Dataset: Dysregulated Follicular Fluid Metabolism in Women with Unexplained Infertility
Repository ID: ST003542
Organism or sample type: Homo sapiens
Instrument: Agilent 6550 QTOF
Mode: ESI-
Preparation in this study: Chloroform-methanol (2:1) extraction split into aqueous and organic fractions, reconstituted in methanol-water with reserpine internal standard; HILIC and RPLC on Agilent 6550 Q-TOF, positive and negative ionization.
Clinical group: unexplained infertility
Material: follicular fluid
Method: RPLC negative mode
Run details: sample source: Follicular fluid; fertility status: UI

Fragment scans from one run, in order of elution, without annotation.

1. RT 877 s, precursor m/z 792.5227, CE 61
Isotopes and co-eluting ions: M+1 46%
168.0394 26
224.0656 7
255.2280 63
256.2309 9
279.2277 100
280.2317 20
281.2436 52
282.2485 7

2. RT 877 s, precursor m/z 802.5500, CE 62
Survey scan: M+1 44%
168.0383 22
255.2269 45
256.2323 10
279.2273 100
280.2300 21
281.2424 49
282.2452 7
303.2251 4
438.9680 5

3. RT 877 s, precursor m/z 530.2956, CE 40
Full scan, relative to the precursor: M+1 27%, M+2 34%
224.0664 11
255.2282 100
256.2308 18

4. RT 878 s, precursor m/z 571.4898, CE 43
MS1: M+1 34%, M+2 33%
173.8105 57
222.9863 58
252.9840 78
290.9713 70
300.9846 100
302.9607 56
312.9838 68
330.9769 63
340.9570 89
346.9515 69
350.9844 73
352.9601 56
374.9429 65
390.9780 80

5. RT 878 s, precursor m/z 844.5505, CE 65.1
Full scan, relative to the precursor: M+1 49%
168.0392 100
169.0418 4
255.2285 5
259.2398 9
279.2280 6
283.2598 53
284.2638 12
303.2285 31
304.2306 6
305.2419 18

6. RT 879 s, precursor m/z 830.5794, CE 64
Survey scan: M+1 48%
168.0385 57
169.0424 5
224.0614 5
255.2287 10
279.2260 100
280.2311 24
281.2061 5
281.2425 27
283.2589 45
284.2646 10
303.2225 8
305.2447 10
476.9844 5
496.9854 4

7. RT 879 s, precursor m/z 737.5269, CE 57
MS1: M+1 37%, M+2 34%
168.0387 100
169.0421 7

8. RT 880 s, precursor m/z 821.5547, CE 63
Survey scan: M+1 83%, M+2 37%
168.0388 96
169.0432 7
224.0592 4
279.2279 100
280.2284 31
281.2418 51
282.2466 13
283.2592 64
284.2610 20
305.2413 4
306.2473 6
307.2620 10

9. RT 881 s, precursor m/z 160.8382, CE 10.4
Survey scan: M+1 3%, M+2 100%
116.9826 5
118.0233 19
127.8735 17
129.8672 25
142.9729 10
143.1579 9
146.1183 5
160.8389 100

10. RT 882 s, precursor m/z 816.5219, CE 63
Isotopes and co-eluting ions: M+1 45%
168.0397 39
224.0646 19
255.2284 86
256.2315 9
259.2399 6
279.2275 100
280.2305 12
281.2434 22
283.2588 21
303.2270 30
304.2279 12
305.2401 27
306.2475 6

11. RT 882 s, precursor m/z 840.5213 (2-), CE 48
168.0390 38
224.0651 16
255.2279 100
279.2276 26
281.2424 24
283.2402 33
284.2433 14
303.2278 51
304.2293 11
305.2421 10
327.2261 51
328.2306 18
329.2384 13
480.3006 12

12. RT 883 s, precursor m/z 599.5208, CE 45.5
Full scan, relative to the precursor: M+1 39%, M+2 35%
180.9956 35
214.9850 34
242.9864 35
307.9852 37
329.0987 37
352.9778 44
363.0155 32
371.9747 41
376.9745 100
382.9757 37
383.9766 37
402.9773 56
412.9444 42
430.9938 35

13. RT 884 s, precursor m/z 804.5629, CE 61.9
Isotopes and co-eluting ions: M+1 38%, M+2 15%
102.9537 5
168.0386 12
255.2267 48
256.2328 15
269.2420 6
279.2258 28
280.2311 21
281.1993 11
281.2423 100
282.2483 26
303.2235 8
305.2411 5
360.9619 5
456.9816 5

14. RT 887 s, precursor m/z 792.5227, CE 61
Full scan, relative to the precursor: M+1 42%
168.0399 24
224.0659 8
255.2273 72
256.2313 15
279.2278 100
280.2272 13
281.2430 41

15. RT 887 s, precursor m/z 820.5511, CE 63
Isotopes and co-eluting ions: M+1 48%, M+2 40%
168.0399 45
224.0651 5
255.2287 6
279.2282 100
280.2316 19
281.2423 34
283.2597 58
284.2614 12
305.2434 7

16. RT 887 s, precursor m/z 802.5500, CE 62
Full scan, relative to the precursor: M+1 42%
102.9549 7
168.0390 29
223.0342 4
224.0614 8
255.2283 96
256.2314 18
279.2267 100
280.2320 22
281.2428 73
282.2468 6
289.9839 6
303.2278 9
512.9708 4

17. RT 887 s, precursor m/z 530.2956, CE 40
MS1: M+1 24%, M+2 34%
224.0649 8
255.2279 100
256.2310 17

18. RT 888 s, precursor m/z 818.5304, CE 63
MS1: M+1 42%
168.0400 36
224.0598 4
255.2290 22
256.2296 4
279.2290 100
280.2324 16
281.2439 21
282.2450 4
283.2591 28
284.2642 7
303.2294 4
305.2441 19
306.2457 6
307.2585 4

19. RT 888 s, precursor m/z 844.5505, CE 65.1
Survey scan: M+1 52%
168.0396 100
255.2299 6
281.2395 6
283.2590 41
284.2626 8
303.2268 20
305.2413 19

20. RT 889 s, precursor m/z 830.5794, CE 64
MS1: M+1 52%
158.9870 6
168.0391 68
224.0638 6
255.2242 8
279.2276 100
280.2300 23
281.1933 8
281.2448 36
282.2419 7
283.2588 40
284.2635 11
305.2403 7
331.2596 6
538.9611 5

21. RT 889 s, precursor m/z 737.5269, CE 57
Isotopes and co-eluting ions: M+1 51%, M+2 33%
168.0391 100

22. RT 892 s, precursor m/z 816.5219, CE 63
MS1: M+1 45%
168.0394 28
224.0649 11
255.2276 100
256.2333 17
279.2279 95
280.2317 7
281.2422 21
283.2593 22
303.2281 43
304.2288 8
305.2432 46
306.2457 5

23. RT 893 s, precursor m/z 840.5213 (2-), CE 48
168.0170 9
168.0391 18
224.0623 12
255.2276 100
256.2321 22
279.2282 20
281.2442 16
283.2393 24
283.2585 21
303.2259 45
304.2327 10
327.2271 32
328.2305 15
329.2415 18

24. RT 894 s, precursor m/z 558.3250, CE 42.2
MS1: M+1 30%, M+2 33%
224.0651 12
281.2440 10
283.2585 100
284.2614 16

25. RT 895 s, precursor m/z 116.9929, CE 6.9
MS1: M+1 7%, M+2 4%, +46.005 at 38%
100.9272 15
116.9913 100

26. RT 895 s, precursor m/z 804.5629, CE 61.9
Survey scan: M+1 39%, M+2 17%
101.0151 5
168.0389 16
255.2271 42
256.2309 25
263.0112 6
279.2275 33
280.2333 15
281.2428 100
282.2435 21
283.2527 7
296.9924 6
303.2246 7
476.9891 5
520.9689 5

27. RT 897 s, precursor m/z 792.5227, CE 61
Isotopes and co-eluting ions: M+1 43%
168.0390 17
224.0654 4
255.2269 64
256.2310 12
279.2277 100
280.2293 20
281.2432 36

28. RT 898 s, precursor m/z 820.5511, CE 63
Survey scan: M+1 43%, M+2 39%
168.0397 66
224.0646 8
255.2280 15
279.1786 5
279.2282 100
280.2291 22
281.1829 4
281.2432 26
282.2457 8
283.2581 52
284.2618 14
305.2392 7

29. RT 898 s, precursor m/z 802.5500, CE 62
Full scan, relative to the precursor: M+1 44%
168.0397 27
224.0657 7
255.2278 64
256.2330 16
279.1902 11
279.2276 100
280.2325 30
281.2419 56
282.2488 8
303.2283 11
305.2220 4

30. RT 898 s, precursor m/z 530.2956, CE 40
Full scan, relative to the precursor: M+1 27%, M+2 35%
224.0649 10
255.2285 100
256.2293 16

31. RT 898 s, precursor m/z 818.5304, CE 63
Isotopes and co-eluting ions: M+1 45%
168.0395 53
224.0636 7
255.2288 22
256.2311 6
279.2280 100
280.2311 15
281.2433 16
283.2586 35
303.2234 4
305.2433 19
306.2443 5

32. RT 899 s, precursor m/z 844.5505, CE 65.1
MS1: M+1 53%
168.0395 100
255.2302 4
281.2442 7
283.2596 47
284.2626 14
303.2274 31
304.2286 4
305.2431 19

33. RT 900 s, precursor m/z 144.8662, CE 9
101.0011 77
104.9942 61
127.0007 100

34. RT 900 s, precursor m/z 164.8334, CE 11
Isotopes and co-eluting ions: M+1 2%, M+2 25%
104.9952 4
116.9953 19
121.0036 18
121.8708 13
121.9274 16
123.0692 10
124.0098 47
136.9196 12
140.0213 13
143.9963 14
164.8336 100

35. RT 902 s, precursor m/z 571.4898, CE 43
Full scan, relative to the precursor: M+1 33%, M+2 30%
146.9863 64
174.9772 63
252.9883 68
268.9857 65
272.9837 100
278.9818 82
300.9852 81
340.9795 84
342.9550 82
364.0043 66
366.9909 69
380.9737 86
414.9707 64
418.9424 77

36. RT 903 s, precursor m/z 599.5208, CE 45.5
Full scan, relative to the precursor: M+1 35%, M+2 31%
174.9799 44
221.1147 43
254.9759 51
290.9984 58
314.9400 48
326.9851 45
328.9732 78
340.9775 100
352.9820 44
374.9488 42
378.9929 52
382.9750 44
396.9691 39
397.9867 41

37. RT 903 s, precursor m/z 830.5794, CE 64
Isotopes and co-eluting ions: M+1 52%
168.0388 70
224.0625 9
225.0687 5
241.0058 7
255.2295 11
279.2266 100
280.2322 37
281.2415 22
282.2486 12
283.2590 43
284.2624 10
303.2283 8
366.9751 5
404.9873 5

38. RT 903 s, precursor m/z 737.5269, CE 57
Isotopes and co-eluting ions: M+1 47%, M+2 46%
168.0393 100
169.0439 7

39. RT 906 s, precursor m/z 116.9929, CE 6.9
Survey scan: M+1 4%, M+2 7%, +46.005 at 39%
116.9242 14
116.9738 14
116.9933 100

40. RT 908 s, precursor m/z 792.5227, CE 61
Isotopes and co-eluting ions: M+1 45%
168.0394 23
224.0653 6
255.2279 76
256.2310 11
279.2285 100
280.2312 29
281.2429 45
282.2447 10

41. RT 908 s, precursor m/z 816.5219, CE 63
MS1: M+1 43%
168.0390 35
224.0656 26
255.1674 5
255.2272 89
256.2286 13
279.2267 100
280.2303 10
281.2434 27
282.2502 5
283.2596 14
303.2264 37
304.2265 8
305.2420 36
306.2464 5

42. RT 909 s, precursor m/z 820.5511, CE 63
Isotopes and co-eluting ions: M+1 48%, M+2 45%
168.0399 37
224.0641 6
255.2275 5
256.2302 4
279.2284 100
280.2319 21
281.2447 23
282.2463 4
283.2595 33
284.2607 8
305.2459 5

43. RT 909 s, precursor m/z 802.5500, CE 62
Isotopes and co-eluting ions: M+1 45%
168.0388 26
169.0443 7
224.0635 8
255.2283 70
256.2320 17
279.2280 100
280.2311 29
281.2442 70
282.2440 9

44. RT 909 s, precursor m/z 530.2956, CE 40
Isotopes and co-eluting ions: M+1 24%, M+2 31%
224.0649 8
255.2281 100
256.2318 20

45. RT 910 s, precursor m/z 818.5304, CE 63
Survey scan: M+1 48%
168.0395 43
224.0645 5
255.2284 25
256.2314 7
279.2278 100
280.2326 18
281.2449 19
283.2587 39
284.2613 5
303.2238 5
305.2437 17
306.2486 4

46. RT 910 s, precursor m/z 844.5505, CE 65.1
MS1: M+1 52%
168.0389 100
224.0650 7
279.2271 7
283.2581 54
284.2603 12
303.2293 23
304.2284 5
305.2443 26
331.2593 4

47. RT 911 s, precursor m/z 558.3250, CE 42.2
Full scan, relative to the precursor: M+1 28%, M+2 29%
152.9929 7
168.0403 6
224.0637 12
242.0757 4
281.2464 9
282.2455 4
283.2593 100
284.2302 5
284.2636 30
352.9773 5

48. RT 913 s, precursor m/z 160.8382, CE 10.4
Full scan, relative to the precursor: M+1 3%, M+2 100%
116.9069 29
116.9919 32
125.8622 14
127.8667 5
129.8663 18
142.9882 47
160.8375 100

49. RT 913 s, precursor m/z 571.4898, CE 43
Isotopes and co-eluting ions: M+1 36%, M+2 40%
132.9887 73
152.9174 66
160.8411 54
193.1126 49
260.9699 76
285.9963 69
290.9684 100
298.9881 58
299.9804 47
324.9860 62
327.9811 60
376.9515 53
386.9849 51
402.9675 50

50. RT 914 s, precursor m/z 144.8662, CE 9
100.9176 37
100.9997 16
102.0325 7
104.9936 40
105.9990 20
106.0169 2
107.9835 12
118.0288 8
126.9955 38
144.8661 100

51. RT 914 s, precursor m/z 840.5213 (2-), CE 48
168.0396 26
224.0641 19
255.2286 100
256.2322 18
279.2234 12
281.2396 21
283.2398 26
283.2587 13
284.2419 8
303.2280 39
304.2350 10
327.2273 41
328.2266 12
329.2421 14

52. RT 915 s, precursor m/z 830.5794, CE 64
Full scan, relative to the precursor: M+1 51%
168.0384 48
176.9834 5
204.9823 6
224.0648 14
240.9834 5
241.0104 5
279.1783 5
279.2273 100
280.2303 20
281.2416 38
283.2596 67
284.2659 8
303.2235 5
305.2416 5

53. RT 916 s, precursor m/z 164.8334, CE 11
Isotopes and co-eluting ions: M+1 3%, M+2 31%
108.0191 23
108.0309 3
114.9864 18
116.9697 30
116.9889 44
117.0038 25
120.9290 32
122.8801 41
122.9301 21
124.0096 12
144.9882 36
149.8926 23
164.8327 100

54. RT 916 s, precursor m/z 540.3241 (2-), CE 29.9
224.0648 14
242.0768 5
255.2280 100
256.2307 11
298.9878 4
480.3022 9
481.3066 5

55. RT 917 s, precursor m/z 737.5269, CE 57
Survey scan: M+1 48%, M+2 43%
168.0392 100
169.0428 6

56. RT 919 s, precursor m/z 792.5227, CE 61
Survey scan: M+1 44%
168.0391 17
224.0650 6
255.2282 65
256.2322 11
279.2279 100
280.2319 18
281.2438 35
282.2485 4

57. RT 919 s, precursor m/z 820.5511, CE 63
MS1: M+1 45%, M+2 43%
168.0394 50
224.0652 5
255.2269 7
279.1792 6
279.2277 100
280.2318 19
281.2409 22
282.2465 4
283.2592 55
284.2625 11
307.2577 5

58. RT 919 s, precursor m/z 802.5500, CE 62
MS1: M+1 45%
168.0388 17
224.0632 9
255.2278 72
256.2318 10
279.2281 100
280.2296 27
281.2438 48
282.2460 7
303.2242 7

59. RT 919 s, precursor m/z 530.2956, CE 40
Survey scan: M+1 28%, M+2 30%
168.0397 7
224.0654 10
255.2283 100
256.2313 22

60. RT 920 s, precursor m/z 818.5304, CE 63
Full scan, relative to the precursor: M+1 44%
168.0390 38
224.0668 7
255.2273 19
279.2282 100
280.2302 15
281.2432 17
283.2589 33
284.2630 6
303.2243 5
305.2429 17
306.2449 5

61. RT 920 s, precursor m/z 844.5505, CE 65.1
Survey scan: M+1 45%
168.0105 4
168.0397 100
224.0660 7
255.2298 4
279.2264 7
281.2404 6
283.2598 43
284.2642 8
303.2284 27
304.2302 8
305.2422 14

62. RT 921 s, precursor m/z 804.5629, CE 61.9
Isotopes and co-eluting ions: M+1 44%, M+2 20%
168.0392 22
255.2282 58
256.2294 18
269.2259 10
279.2279 35
280.2312 24
281.2135 11
281.2434 100
282.2473 30
283.2579 8
303.2297 8
340.9681 6
386.9862 6
510.9661 6

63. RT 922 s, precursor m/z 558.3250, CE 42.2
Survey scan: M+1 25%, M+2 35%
112.9797 5
224.0656 13
281.2419 13
283.2583 100
284.2617 23
285.2642 5
288.9819 5

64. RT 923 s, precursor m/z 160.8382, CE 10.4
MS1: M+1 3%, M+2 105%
101.0010 5
114.9938 12
135.0318 13
142.9884 23
143.8458 21
143.8584 11
144.9840 5
160.8360 100

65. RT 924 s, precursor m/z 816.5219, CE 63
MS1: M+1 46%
168.0384 48
224.0658 15
255.1812 5
255.2268 91
256.2289 11
259.2316 7
279.2283 100
280.2310 13
281.2437 29
283.2558 11
303.2264 37
304.2294 11
305.2432 34
307.2581 4

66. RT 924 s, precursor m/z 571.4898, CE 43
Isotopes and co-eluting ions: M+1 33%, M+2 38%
140.9944 66
173.0178 79
231.1725 64
257.0026 78
279.9734 64
327.1239 67
340.9776 86
359.0198 75
365.0226 64
398.9875 63
426.9758 90
428.9717 70
452.9814 100
462.9905 69

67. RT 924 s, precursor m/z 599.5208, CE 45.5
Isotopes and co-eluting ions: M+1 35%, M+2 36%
108.9893 79
137.0008 55
204.9846 70
231.0012 55
292.9846 79
304.9765 58
330.9895 76
344.9786 89
376.9491 52
376.9748 100
376.9987 58
377.9686 55
383.9660 56
390.9711 60

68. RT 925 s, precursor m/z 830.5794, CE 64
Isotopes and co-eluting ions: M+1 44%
152.9935 6
156.8641 5
168.0383 62
170.1220 5
255.2253 11
279.2278 100
280.2304 24
281.2415 25
283.2590 46
284.2603 19
307.2564 9
331.2570 6
480.9794 5
514.0828 6

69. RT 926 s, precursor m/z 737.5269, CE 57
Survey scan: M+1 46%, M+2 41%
168.0394 100
169.0406 7

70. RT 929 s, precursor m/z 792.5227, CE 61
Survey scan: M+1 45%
168.0377 12
224.0662 5
255.2284 57
256.2335 11
279.2280 100
280.2294 14
281.2430 35

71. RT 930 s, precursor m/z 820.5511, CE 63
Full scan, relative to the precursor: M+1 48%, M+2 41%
168.0391 49
169.0424 5
224.0647 9
255.2282 7
279.2281 100
280.2310 23
281.2419 21
283.2570 34
284.2629 6
305.2412 4
307.2578 8

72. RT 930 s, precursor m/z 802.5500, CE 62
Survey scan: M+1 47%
168.0381 21
169.0419 5
224.0566 5
255.1760 5
255.2275 53
256.2252 8
279.2278 100
280.2324 21
281.1930 5
281.2440 65
282.2464 11
303.2247 7
364.9741 4

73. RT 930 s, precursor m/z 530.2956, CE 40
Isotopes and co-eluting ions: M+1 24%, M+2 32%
152.9924 5
168.0400 4
224.0641 9
255.2280 100
256.2314 24

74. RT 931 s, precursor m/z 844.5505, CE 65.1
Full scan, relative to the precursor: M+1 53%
168.0389 100
224.0610 5
255.2294 4
281.2408 7
283.2586 51
284.2615 11
303.2288 28
304.2264 10
305.2428 29
306.2449 5
307.2547 5

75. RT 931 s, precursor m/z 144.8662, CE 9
101.0585 82
101.0763 11
104.9940 84
107.9871 31
117.0131 29
118.0269 32
124.9984 40
129.8347 56
144.8669 100

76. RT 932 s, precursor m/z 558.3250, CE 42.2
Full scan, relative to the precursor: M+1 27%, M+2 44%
224.0650 8
281.2363 5
283.2594 100
284.2628 16
402.9763 6

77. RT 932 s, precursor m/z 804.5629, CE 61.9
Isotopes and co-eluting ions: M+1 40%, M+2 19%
168.0391 16
224.0645 8
242.9813 6
255.2277 38
256.2311 10
269.2467 5
279.2285 26
280.2286 14
281.2433 100
282.2476 23
303.2098 7
304.2292 5
305.2451 12
416.9928 6

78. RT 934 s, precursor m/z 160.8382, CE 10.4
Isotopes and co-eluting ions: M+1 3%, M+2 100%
115.0200 17
118.9875 29
119.0049 13
120.9335 14
160.8383 100

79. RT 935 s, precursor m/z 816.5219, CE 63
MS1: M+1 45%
168.0389 44
205.1927 5
224.0646 13
255.2287 80
256.2321 12
259.2398 15
279.2274 100
280.2312 12
281.2426 23
283.2596 23
303.2276 38
304.2280 7
305.2419 40
306.2479 9

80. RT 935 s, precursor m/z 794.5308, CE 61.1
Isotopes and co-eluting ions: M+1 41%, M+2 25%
152.9911 4
168.0398 32
169.0424 8
224.0685 8
255.2269 82
256.2313 27
257.2322 5
279.2281 67
280.2311 26
281.2435 100
282.2470 16
283.2591 8
434.0294 5

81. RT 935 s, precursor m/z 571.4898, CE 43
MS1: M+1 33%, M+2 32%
111.0778 62
114.9238 52
128.9913 58
168.0385 54
229.9983 100
254.9697 63
290.9820 67
306.9750 55
308.9794 71
340.9786 70
361.0043 59
398.9807 61
429.9898 65
431.0080 57

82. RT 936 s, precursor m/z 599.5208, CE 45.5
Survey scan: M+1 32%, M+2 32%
132.9878 58
207.0005 60
240.9834 58
248.9933 78
303.9737 74
307.9714 93
340.9777 100
343.9771 72
386.9716 59
390.9744 63
405.0027 76
407.0015 62
416.9637 69
542.9621 60

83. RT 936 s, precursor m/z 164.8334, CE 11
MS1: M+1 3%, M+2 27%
101.0012 14
109.0282 12
114.9976 12
116.9918 47
117.9930 13
120.9337 44
121.0267 14
122.9302 30
129.8661 15
164.8343 100

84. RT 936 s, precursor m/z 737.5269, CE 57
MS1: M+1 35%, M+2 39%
168.0388 100
169.0405 4

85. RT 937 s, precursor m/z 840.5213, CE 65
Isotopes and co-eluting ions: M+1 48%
121.0889 10
152.9925 9
168.0369 45
224.0634 18
255.1870 9
255.2289 100
256.2305 19
259.2383 13
279.2262 21
281.2415 17
283.2603 36
303.2049 9
303.2279 19
486.9680 10

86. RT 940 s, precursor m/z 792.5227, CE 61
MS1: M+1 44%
168.0382 13
224.0647 9
255.2283 60
256.2317 11
279.2277 100
280.2312 18
281.2432 40
282.2466 7

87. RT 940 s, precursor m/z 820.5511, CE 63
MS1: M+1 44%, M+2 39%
168.0394 48
224.0654 5
255.2282 11
256.2316 5
279.2281 100
280.2305 21
281.2408 28
282.2457 7
283.2592 67
284.2614 9
305.2406 7

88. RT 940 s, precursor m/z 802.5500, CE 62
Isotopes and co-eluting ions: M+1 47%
168.0365 16
255.2269 46
256.2279 9
279.2272 100
280.2312 31
281.2428 48
303.2269 7
507.9744 4

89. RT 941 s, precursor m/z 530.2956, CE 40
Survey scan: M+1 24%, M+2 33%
152.9915 5
224.0650 14
255.2288 100
256.2325 27

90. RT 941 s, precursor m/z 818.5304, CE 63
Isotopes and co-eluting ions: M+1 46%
168.0387 38
224.0656 7
255.2285 25
256.2295 6
279.2279 100
280.2307 16
281.2426 20
283.2582 28
284.2638 5
305.2427 17

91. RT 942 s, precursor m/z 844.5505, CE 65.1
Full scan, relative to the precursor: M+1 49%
168.0395 100
224.0660 5
255.2264 4
279.2278 6
283.2593 41
284.2631 12
303.2269 15
305.2408 19
